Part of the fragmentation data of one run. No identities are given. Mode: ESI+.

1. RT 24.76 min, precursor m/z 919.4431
M/Z	RelativeIntensity
311.2964	6
430.0477	9
433.1921	4
456.1644	6
472.1154	6
483.1136	7
582.1885	10
595.3401	5
665.1356	3
792.4082	5
793.4306	80
794.4353	8
904.4167	3
919.4424	100

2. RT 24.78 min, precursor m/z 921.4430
M/Z	RelativeIntensity
333.0747	5
455.0834	2
461.0771	2
485.1101	4
530.2778	3
566.1602	4
655.1527	2
792.4304	4
793.4330	20
794.4363	9
795.4307	36
878.3572	2
915.9742	2
921.4423	100

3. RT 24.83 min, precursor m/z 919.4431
M/Z	RelativeIntensity
121.1021	2
442.1525	3
472.1010	3
483.1025	9
484.1075	2
525.1307	2
529.1477	3
596.1959	3
648.2411	3
750.3869	4
792.4219	8
793.4346	46
794.4307	10
919.4453	100

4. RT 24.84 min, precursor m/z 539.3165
M/Z	RelativeIntensity
173.0577	62
187.0723	56
195.0789	31
205.0980	29
209.0905	58
219.0822	60
224.0844	44
225.0914	32
226.1032	37
251.1084	100
265.1147	36
269.0632	31
279.1325	40
493.3407	29

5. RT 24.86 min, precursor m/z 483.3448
M/Z	RelativeIntensity
115.0539	21
145.0985	20
157.0613	33
171.0394	32
171.0803	30
173.0581	27
185.0578	47
187.0761	21
197.0585	100
199.1085	39
201.0507	41
213.0847	30
223.1074	29
435.3737	59

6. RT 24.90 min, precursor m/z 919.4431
M/Z	RelativeIntensity
240.0967	6
273.0291	6
402.2837	5
440.1875	5
469.1013	7
483.1077	6
484.1143	12
508.3503	5
530.1341	4
567.1704	5
792.4217	13
793.4344	73
794.4396	14
919.4400	100

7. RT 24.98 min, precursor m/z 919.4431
M/Z	RelativeIntensity
330.1969	2
483.1018	6
495.3043	5
516.1525	3
612.0845	2
641.3925	3
694.1671	9
777.4056	4
792.4225	6
793.4305	60
794.4334	5
876.3708	3
877.3923	3
919.4448	100

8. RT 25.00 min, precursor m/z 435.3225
M/Z	RelativeIntensity
109.0990	39
117.0678	53
133.0255	100
149.1304	42
159.0417	42
167.0638	36
173.0569	37
179.0832	68
196.0880	43
197.0571	52
197.0947	65
222.0639	40
233.0902	37
405.3456	40

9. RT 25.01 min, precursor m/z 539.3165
M/Z	RelativeIntensity
105.0712	56
108.0919	37
121.1009	47
133.0275	100
185.1307	44
195.0338	40
195.0828	79
209.0973	46
225.0870	43
237.0938	37
237.1190	40
239.0969	50
251.1037	92
265.1216	46

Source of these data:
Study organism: Environmental
Acquired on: Agilent 6545 LC/Q-TOF
Study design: Ex vivo communities derived from human microbiome samples were incubated with a range of drugs to study microbial drug metabolism. Runs cover drug incubations in several donor communities and in GAM medium with each drug.
Treatment: Clonazepam
Medium: GAM medium
Project: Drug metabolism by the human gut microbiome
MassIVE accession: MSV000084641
